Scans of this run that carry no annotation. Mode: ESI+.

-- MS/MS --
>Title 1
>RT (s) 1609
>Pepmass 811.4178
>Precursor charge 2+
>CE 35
peak|peak_mz|RelativeIntensity
1|665.730|5
2|666.528|6
3|680.108|44
4|681.029|9
5|722.655|11
6|723.416|3
7|736.626|100
8|737.594|16
9|788.163|12
10|788.929|7
11|793.147|7
12|793.909|4
13|801.737|5
14|994.412|5
15|1065.546|6
16|1066.516|4
17|1164.556|14
18|1165.515|9
19|1166.584|3
20|1221.561|5
21|1222.595|3

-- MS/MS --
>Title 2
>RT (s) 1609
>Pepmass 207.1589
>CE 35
peak|peak_mz|RelativeIntensity
1|89.078|22
2|133.111|45
3|145.059|31
4|151.151|100
5|191.044|36
6|192.046|4
7|192.986|6

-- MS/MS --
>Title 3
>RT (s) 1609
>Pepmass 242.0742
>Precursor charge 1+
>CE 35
peak|peak_mz|RelativeIntensity
1|94.984|5
2|100.042|4
3|113.857|9
4|123.936|4
5|134.979|3
6|167.207|4
7|168.199|4
8|169.183|18
9|170.138|49
10|175.806|11
11|183.082|12
12|184.105|7
13|185.136|13
14|197.929|27
15|198.833|23
16|200.808|68
17|204.063|41
18|205.791|7
19|212.025|11
20|214.170|12
21|219.174|5
22|223.900|100
23|224.789|6
24|226.833|39
25|232.768|20

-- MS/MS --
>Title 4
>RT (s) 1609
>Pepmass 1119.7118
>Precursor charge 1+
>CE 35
peak|peak_mz|RelativeIntensity
1|593.326|52
2|689.077|39
3|836.031|65
4|837.927|79
5|915.479|25
6|925.408|100
7|941.994|77
8|957.589|76
9|970.600|18
10|1029.250|64
11|1045.216|33
12|1052.359|44
13|1075.269|29
14|1101.183|95

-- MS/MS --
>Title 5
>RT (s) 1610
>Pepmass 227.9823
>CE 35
peak|peak_mz|RelativeIntensity
1|96.134|4
2|146.164|4
3|165.149|8
4|169.010|5
5|172.110|4
6|180.120|6
7|182.130|10
8|183.212|3
9|184.047|8
10|185.118|9
11|186.977|100
12|195.171|6
13|196.040|3
14|198.202|4
15|200.121|11
16|209.110|31
17|210.233|34
18|211.070|82
19|212.116|47
20|213.027|12
21|214.039|4
22|215.854|7
23|219.240|5

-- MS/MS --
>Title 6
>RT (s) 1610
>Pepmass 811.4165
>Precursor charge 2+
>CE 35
peak|peak_mz|RelativeIntensity
1|666.053|11
2|666.889|3
3|680.077|50
4|681.123|9
5|722.618|10
6|727.756|5
7|736.591|100
8|737.577|16
9|788.093|17
10|793.134|8
11|793.982|4
12|801.993|8
13|994.456|4
14|1065.569|7
15|1066.586|3
16|1164.493|17
17|1165.542|10
18|1221.487|8
19|1222.482|4

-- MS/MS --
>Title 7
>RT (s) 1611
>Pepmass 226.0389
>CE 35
peak|peak_mz|RelativeIntensity
1|184.898|4
2|208.210|5
3|209.257|13
4|210.063|100
5|212.138|7

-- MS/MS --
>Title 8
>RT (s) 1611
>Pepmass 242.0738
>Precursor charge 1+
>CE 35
peak|peak_mz|RelativeIntensity
1|116.065|14
2|124.160|22
3|138.158|7
4|149.010|9
5|158.157|38
6|167.085|6
7|169.988|8
8|171.164|11
9|172.107|8
10|175.921|17
11|178.200|19
12|180.136|5
13|197.038|4
14|198.201|19
15|200.870|100
16|203.988|26
17|206.132|34
18|212.188|10
19|214.152|48
20|217.187|6
21|221.084|17
22|223.056|15
23|224.233|72
24|225.099|22
25|226.015|26
26|233.165|16

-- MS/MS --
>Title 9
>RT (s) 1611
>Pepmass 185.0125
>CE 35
peak|peak_mz|RelativeIntensity
1|94.979|9
2|110.910|7
3|112.994|15
4|123.072|15
5|138.093|10
6|139.080|5
7|140.966|71
8|144.036|100
9|156.004|37
10|157.044|24
11|161.878|5
12|164.086|25
13|167.186|14
14|169.165|3
15|172.806|6
16|176.959|21

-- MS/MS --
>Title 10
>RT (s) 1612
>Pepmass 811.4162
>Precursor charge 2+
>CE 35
peak|peak_mz|RelativeIntensity
1|665.827|9
2|666.559|6
3|680.060|48
4|680.960|10
5|722.722|14
6|723.567|3
7|727.837|4
8|736.594|100
9|737.543|16
10|787.856|10
11|788.469|8
12|789.109|4
13|793.619|7
14|801.781|6
15|994.429|4
16|1065.476|8
17|1066.505|4
18|1164.536|17
19|1165.586|11
20|1166.584|4
21|1221.631|7

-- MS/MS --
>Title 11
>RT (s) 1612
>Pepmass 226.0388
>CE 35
peak|peak_mz|RelativeIntensity
1|208.159|5
2|209.214|11
3|210.052|100
4|211.958|7

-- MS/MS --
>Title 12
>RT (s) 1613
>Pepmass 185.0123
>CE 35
peak|peak_mz|RelativeIntensity
1|71.043|5
2|95.003|4
3|111.153|5
4|113.067|9
5|123.061|7
6|138.108|6
7|139.139|3
8|140.971|52
9|143.101|13
10|144.026|100
11|156.180|23
12|157.152|14
13|161.944|4
14|164.115|11
15|167.168|11
16|176.872|11

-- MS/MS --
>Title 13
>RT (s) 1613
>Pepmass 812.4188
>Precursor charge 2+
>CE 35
peak|peak_mz|RelativeIntensity
1|666.169|4
2|666.988|9
3|679.967|7
4|680.730|39
5|681.517|11
6|722.729|3
7|723.563|12
8|728.402|3
9|729.018|4
10|737.229|100
11|738.090|22
12|789.040|23
13|793.814|4
14|794.627|8
15|802.704|9
16|1066.500|4
17|1067.481|4
18|1164.504|4
19|1165.601|10
20|1166.582|12
21|1167.588|3
22|1222.563|3
23|1223.577|6

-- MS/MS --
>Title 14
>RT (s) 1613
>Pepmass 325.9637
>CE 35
peak|peak_mz|RelativeIntensity
1|268.100|26
2|269.157|100
3|270.218|9
4|279.027|8
5|279.921|6
6|282.035|10
7|284.113|4
8|307.023|7
9|308.045|4
10|310.068|4

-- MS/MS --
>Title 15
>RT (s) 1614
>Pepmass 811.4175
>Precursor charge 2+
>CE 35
peak|peak_mz|RelativeIntensity
1|666.123|15
2|679.801|29
3|680.547|29
4|722.609|13
5|723.578|4
6|728.106|4
7|736.583|100
8|737.456|18
9|787.855|9
10|788.572|11
11|793.190|7
12|794.168|3
13|801.747|7
14|994.462|3
15|1065.473|8
16|1066.565|5
17|1164.505|16
18|1165.505|9
19|1221.497|7
20|1222.535|4

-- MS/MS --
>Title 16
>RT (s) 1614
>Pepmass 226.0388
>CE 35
peak|peak_mz|RelativeIntensity
1|208.210|7
2|209.151|12
3|210.032|100
4|212.014|8

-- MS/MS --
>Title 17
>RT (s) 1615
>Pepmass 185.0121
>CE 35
peak|peak_mz|RelativeIntensity
1|95.022|6
2|111.070|3
3|113.073|8
4|123.012|8
5|138.155|8
6|139.079|4
7|140.167|5
8|141.063|56
9|141.895|3
10|143.990|100
11|156.049|27
12|157.143|12
13|161.877|5
14|164.153|16
15|167.187|11
16|172.937|6
17|176.960|14

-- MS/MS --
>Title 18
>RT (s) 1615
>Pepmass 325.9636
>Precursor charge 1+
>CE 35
peak|peak_mz|RelativeIntensity
1|268.186|28
2|269.131|100
3|270.290|7
4|279.117|10
5|279.990|6
6|281.944|10
7|307.173|7
8|309.170|4
9|310.118|3

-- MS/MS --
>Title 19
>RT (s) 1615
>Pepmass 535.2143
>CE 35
peak|peak_mz|RelativeIntensity
1|368.867|3
2|441.961|4
3|442.972|15
4|487.999|14
5|491.154|3
6|501.936|13
7|502.946|3
8|504.022|18
9|516.998|100
10|518.401|7
11|519.070|30

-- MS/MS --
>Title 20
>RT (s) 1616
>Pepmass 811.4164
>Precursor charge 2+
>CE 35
peak|peak_mz|RelativeIntensity
1|308.134|4
2|456.247|3
3|666.124|19
4|667.022|6
5|671.467|3
6|680.074|79
7|681.047|16
8|722.630|18
9|723.504|5
10|727.573|5
11|728.604|4
12|736.325|75
13|737.012|100
14|737.963|9
15|788.178|25
16|789.017|7
17|793.168|12
18|794.044|9
19|801.730|10
20|994.434|6
21|1065.473|8
22|1066.557|9
23|1164.522|25
24|1165.523|17
25|1166.557|6
26|1221.553|10
27|1222.589|5

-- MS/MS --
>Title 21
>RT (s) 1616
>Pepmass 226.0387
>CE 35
peak|peak_mz|RelativeIntensity
1|185.105|3
2|208.168|7
3|209.099|11
4|210.032|100
5|212.046|6

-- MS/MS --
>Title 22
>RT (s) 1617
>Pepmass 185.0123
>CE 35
peak|peak_mz|RelativeIntensity
1|70.930|4
2|95.019|4
3|111.086|4
4|113.016|8
5|122.993|5
6|138.067|7
7|140.914|54
8|143.818|100
9|149.188|3
10|156.192|13
11|157.113|12
12|161.975|3
13|164.099|9
14|167.127|8
15|176.893|13

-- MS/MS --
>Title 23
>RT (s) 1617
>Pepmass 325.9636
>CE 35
peak|peak_mz|RelativeIntensity
1|114.127|4
2|268.169|26
3|269.157|100
4|270.216|7
5|279.087|8
6|280.043|8
7|282.040|15
8|307.148|10
9|308.236|4
10|309.951|6

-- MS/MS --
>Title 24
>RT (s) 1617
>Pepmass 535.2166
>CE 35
peak|peak_mz|RelativeIntensity
1|442.107|3
2|442.909|13
3|461.005|3
4|487.941|14
5|491.057|3
6|501.932|14
7|503.136|8
8|504.022|21
9|516.987|100
10|518.294|6
11|519.001|38

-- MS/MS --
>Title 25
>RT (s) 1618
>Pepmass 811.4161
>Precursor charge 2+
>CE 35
peak|peak_mz|RelativeIntensity
1|666.046|13
2|679.793|29
3|680.585|36
4|722.702|14
5|727.647|3
6|736.609|100
7|737.509|24
8|788.210|23
9|789.013|3
10|792.754|4
11|793.528|9
12|801.742|8
13|994.471|5
14|995.586|4
15|1065.431|8
16|1066.525|3
17|1164.553|18
18|1165.562|10
19|1221.618|9
20|1222.562|5

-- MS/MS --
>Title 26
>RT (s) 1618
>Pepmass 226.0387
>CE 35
peak|peak_mz|RelativeIntensity
1|208.102|6
2|209.182|12
3|210.036|100
4|212.021|6

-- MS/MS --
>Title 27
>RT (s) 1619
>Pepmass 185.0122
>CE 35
peak|peak_mz|RelativeIntensity
1|71.068|5
2|110.952|5
3|113.024|5
4|122.979|6
5|138.064|4
6|139.038|5
7|141.029|60
8|144.062|100
9|154.073|3
10|156.085|15
11|157.121|14
12|164.108|8
13|165.965|3
14|167.043|10
15|176.974|15

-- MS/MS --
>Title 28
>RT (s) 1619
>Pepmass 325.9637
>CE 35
peak|peak_mz|RelativeIntensity
1|114.055|7
2|213.186|3
3|268.157|24
4|269.175|100
5|270.264|9
6|279.035|7
7|280.094|7
8|282.083|11
9|284.970|3
10|307.161|10
11|310.077|6
12|317.396|3

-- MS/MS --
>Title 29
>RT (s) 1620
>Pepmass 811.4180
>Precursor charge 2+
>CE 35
peak|peak_mz|RelativeIntensity
1|308.282|5
2|665.830|12
3|666.499|17
4|680.066|86
5|681.062|13
6|722.646|25
7|723.660|4
8|728.063|7
9|736.376|100
10|737.077|95
11|737.914|5
12|788.099|26
13|789.112|9
14|793.209|11
15|794.092|8
16|801.674|12
17|994.455|6
18|995.533|4
19|1065.498|12
20|1066.571|7
21|1164.568|28
22|1165.518|17
23|1166.566|7
24|1221.526|12
25|1222.559|8
26|1223.628|3

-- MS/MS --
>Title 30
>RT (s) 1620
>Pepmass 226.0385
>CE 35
peak|peak_mz|RelativeIntensity
1|208.038|5
2|209.028|9
3|210.000|100
4|212.096|6

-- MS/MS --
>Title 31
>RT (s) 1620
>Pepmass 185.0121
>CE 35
peak|peak_mz|RelativeIntensity
1|71.049|4
2|94.939|9
3|110.997|9
4|123.131|10
5|138.012|7
6|139.123|7
7|140.983|81
8|143.970|100
9|156.204|21
10|157.204|18
11|163.956|9
12|167.060|22
13|176.908|18

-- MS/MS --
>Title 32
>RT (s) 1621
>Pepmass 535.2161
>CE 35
peak|peak_mz|RelativeIntensity
1|294.935|3
2|442.974|12
3|488.010|14
4|501.961|17
5|503.008|4
6|503.961|20
7|516.986|100
8|517.995|4
9|519.048|46

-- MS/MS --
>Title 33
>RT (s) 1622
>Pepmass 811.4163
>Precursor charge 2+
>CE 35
peak|peak_mz|RelativeIntensity
1|666.052|12
2|680.113|49
3|681.138|8
4|722.621|12
5|723.520|4
6|727.826|5
7|736.609|100
8|737.478|15
9|787.822|11
10|788.623|12
11|793.555|7
12|802.061|4
13|994.478|4
14|1065.523|8
15|1066.576|3
16|1164.533|16
17|1165.546|10
18|1166.537|3
19|1221.603|6
20|1222.543|5

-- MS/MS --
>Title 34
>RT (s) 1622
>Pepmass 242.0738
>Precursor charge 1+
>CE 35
peak|peak_mz|RelativeIntensity
1|129.173|8
2|148.960|11
3|160.090|9
4|166.170|35
5|172.111|7
6|175.939|10
7|178.124|56
8|179.003|8
9|181.915|17
10|185.133|42
11|186.217|14
12|195.962|40
13|198.210|34
14|199.210|71
15|200.199|17
16|201.044|100
17|203.997|64
18|208.200|7
19|209.204|25
20|214.042|42
21|222.035|54
22|224.132|68
23|227.290|8

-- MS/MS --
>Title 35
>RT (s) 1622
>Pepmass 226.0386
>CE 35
peak|peak_mz|RelativeIntensity
1|208.107|4
2|209.145|10
3|210.020|100
4|212.045|8

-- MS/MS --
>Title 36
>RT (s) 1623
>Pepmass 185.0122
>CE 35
peak|peak_mz|RelativeIntensity
1|94.999|3
2|113.026|8
3|123.070|7
4|138.181|3
5|139.069|3
6|141.001|52
7|143.942|100
8|156.063|14
9|157.139|10
10|164.049|9
11|177.060|12

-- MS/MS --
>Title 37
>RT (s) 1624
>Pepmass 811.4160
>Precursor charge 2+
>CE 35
peak|peak_mz|RelativeIntensity
1|308.277|4
2|456.327|3
3|665.767|8
4|666.530|9
5|680.112|55
6|681.026|9
7|722.437|8
8|723.061|5
9|727.499|4
10|736.561|100
11|737.504|22
12|788.111|23
13|789.101|6
14|793.269|7
15|794.162|4
16|801.763|10
17|994.459|4
18|1065.511|6
19|1066.570|5
20|1164.598|19
21|1165.588|12
22|1166.585|3
23|1221.631|8
24|1222.625|4

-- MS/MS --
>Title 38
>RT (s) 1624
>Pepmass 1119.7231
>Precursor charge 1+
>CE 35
peak|peak_mz|RelativeIntensity
1|560.961|25
2|581.232|22
3|583.864|9
4|605.237|21
5|611.825|79
6|725.545|35
7|733.036|9
8|757.586|16
9|780.612|13
10|794.393|17
11|810.703|27
12|837.893|18
13|888.130|15
14|955.444|83
15|989.382|18
16|1021.159|52
17|1038.004|30
18|1057.282|9
19|1061.884|53
20|1075.516|25
21|1087.079|19
22|1101.165|36
23|1102.720|7
24|1104.702|100

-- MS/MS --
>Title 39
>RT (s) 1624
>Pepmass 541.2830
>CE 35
peak|peak_mz|RelativeIntensity
1|405.052|6
2|406.952|5
3|453.517|10
4|456.175|9
5|474.946|7
6|481.875|13
7|482.488|8
8|483.886|10
9|489.321|5
10|491.339|100
11|492.129|10
12|497.767|31
13|498.394|11
14|509.725|94
15|519.961|4
16|523.051|4
17|524.703|8
18|525.632|69
19|526.421|8
20|529.422|7
21|533.611|10

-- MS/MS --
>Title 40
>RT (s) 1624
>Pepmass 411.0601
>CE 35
peak|peak_mz|RelativeIntensity
1|153.135|4
2|197.099|4
3|214.952|21
4|252.111|4
5|255.111|28
6|268.879|6
7|275.692|5
8|293.112|8
9|295.101|7
10|304.205|9
11|315.053|4
12|320.914|53
13|321.784|6
14|324.807|7
15|337.932|7
16|340.232|4
17|343.146|5
18|366.841|40
19|369.280|7
20|381.149|4
21|382.980|12
22|392.252|43
23|393.158|40
24|394.934|100
25|396.000|37
26|399.883|8
27|401.351|5
28|403.228|4

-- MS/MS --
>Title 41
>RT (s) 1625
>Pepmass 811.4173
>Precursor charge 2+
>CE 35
peak|peak_mz|RelativeIntensity
1|308.189|4
2|666.061|10
3|666.969|3
4|680.101|46
5|680.974|8
6|722.586|10
7|723.608|4
8|727.766|3
9|736.603|100
10|737.495|18
11|788.118|13
12|789.021|5
13|793.206|8
14|794.033|5
15|801.758|6
16|994.400|4
17|1065.548|5
18|1066.540|4
19|1164.531|16
20|1165.538|12
21|1221.608|5
22|1222.664|4

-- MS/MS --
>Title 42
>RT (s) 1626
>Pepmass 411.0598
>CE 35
peak|peak_mz|RelativeIntensity
1|197.141|6
2|214.834|18
3|239.200|5
4|253.719|7
5|255.228|18
6|256.258|5
7|265.182|6
8|273.126|9
9|279.020|6
10|297.298|7
11|304.988|11
12|310.347|4
13|320.889|34
14|350.145|9
15|351.261|4
16|353.086|5
17|363.369|4
18|364.767|10
19|366.995|24
20|376.436|4
21|381.685|7
22|383.175|5
23|390.106|4
24|392.388|31
25|393.359|27
26|394.973|100
27|395.961|38
28|396.974|6

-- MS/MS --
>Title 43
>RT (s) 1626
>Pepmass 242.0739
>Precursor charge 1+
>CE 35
peak|peak_mz|RelativeIntensity
1|144.133|3
2|152.059|5
3|163.119|6
4|185.193|4
5|186.154|4
6|188.859|6
7|197.180|11
8|200.205|7
9|201.066|31
10|204.143|7
11|205.968|8
12|209.165|4
13|213.846|12
14|221.002|23
15|222.045|100
16|223.065|10
17|224.274|33
18|233.213|4

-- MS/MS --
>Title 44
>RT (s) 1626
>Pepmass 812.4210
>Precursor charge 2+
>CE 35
peak|peak_mz|RelativeIntensity
1|666.338|6
2|667.030|10
3|680.375|33
4|681.156|46
5|722.929|8
6|723.644|9
7|728.078|3
8|736.883|55
9|737.589|100
10|738.556|6
11|788.831|20
12|789.542|10
13|794.177|12
14|802.779|11
15|1065.578|4
16|1066.529|5
17|1067.538|6
18|1164.630|7
19|1165.536|11
20|1166.548|16
21|1167.562|6
22|1222.586|5
23|1223.647|7

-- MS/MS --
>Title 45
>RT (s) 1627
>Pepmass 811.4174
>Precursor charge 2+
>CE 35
peak|peak_mz|RelativeIntensity
1|665.754|8
2|666.558|7
3|679.886|32
4|680.642|28
5|722.346|6
6|723.051|10
7|736.563|100
8|737.541|19
9|788.146|17
10|789.020|4
11|792.754|4
12|793.490|7
13|801.687|7
14|994.471|4
15|1065.512|7
16|1066.507|4
17|1164.572|17
18|1165.598|8
19|1221.728|7
20|1222.597|5

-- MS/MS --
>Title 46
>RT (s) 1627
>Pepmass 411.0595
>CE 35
peak|peak_mz|RelativeIntensity
1|199.105|7
2|209.195|5
3|215.068|8
4|254.051|5
5|255.251|13
6|273.061|6
7|288.931|6
8|294.933|5
9|321.020|66
10|338.019|7
11|339.315|4
12|343.005|4
13|347.128|5
14|351.215|5
15|353.102|4
16|365.196|10
17|366.981|21
18|367.738|12
19|369.760|8
20|379.257|6
21|383.136|7
22|384.338|4
23|392.324|23
24|393.191|34
25|395.025|100
26|395.986|29
27|400.964|6
28|403.460|5

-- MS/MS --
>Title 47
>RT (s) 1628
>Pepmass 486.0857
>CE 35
peak|peak_mz|RelativeIntensity
1|162.093|5
2|179.118|9
3|202.069|9
4|219.114|100
5|251.145|3
6|283.071|9
7|308.110|8
8|348.117|22
9|356.885|66
10|410.894|12
11|413.033|7

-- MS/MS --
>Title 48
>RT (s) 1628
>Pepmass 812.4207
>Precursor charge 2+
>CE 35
peak|peak_mz|RelativeIntensity
1|666.749|12
2|680.202|20
3|681.065|38
4|722.773|3
5|723.599|9
6|728.663|4
7|736.693|28
8|737.482|100
9|738.592|4
10|789.055|22
11|794.186|11
12|795.105|3
13|803.051|6
14|1066.537|5
15|1067.507|5
16|1164.496|6
17|1165.606|10
18|1166.574|11
19|1167.728|3
20|1222.579|4
21|1223.568|7

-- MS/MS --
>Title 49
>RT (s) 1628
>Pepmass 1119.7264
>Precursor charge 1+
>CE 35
peak|peak_mz|RelativeIntensity
1|357.214|14
2|431.245|30
3|568.928|52
4|643.447|12
5|708.317|33
6|732.874|10
7|779.589|62
8|781.269|64
9|809.061|8
10|828.473|19
11|921.394|43
12|924.913|52
13|925.843|19
14|927.244|54
15|945.029|55
16|978.271|10
17|1013.746|17
18|1039.574|13
19|1043.652|9
20|1050.280|100
21|1050.958|16
22|1061.281|24
23|1088.650|50
24|1090.545|71
25|1101.352|72
26|1103.856|100

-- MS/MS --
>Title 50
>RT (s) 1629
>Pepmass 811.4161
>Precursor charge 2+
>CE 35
peak|peak_mz|RelativeIntensity
1|666.102|11
2|680.142|54
3|681.063|9
4|722.666|14
5|727.607|3
6|736.569|100
7|737.490|23
8|788.160|19
9|788.964|3
10|793.302|5
11|794.125|4
12|802.119|5
13|994.403|3
14|1065.469|9
15|1066.510|5
16|1164.524|17
17|1165.481|11
18|1166.605|3
19|1221.546|6
20|1222.597|4

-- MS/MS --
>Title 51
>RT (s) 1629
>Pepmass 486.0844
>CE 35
peak|peak_mz|RelativeIntensity
1|162.127|5
2|179.049|9
3|202.169|10
4|219.092|100
5|283.038|8
6|308.102|8
7|348.097|26
8|356.926|61
9|410.967|13
10|412.970|7

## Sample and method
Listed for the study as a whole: Allium tuberosum, Allium fistulosum x Allium tuberosum, Allium fistulosum, blank sample
Instrument: LTQ-FT (Thermo Fisher Scientific)
This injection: tissue: leaf; organism: Allium fistulosum x Allium tuberosum; cultivar: Nakamidori
Dataset: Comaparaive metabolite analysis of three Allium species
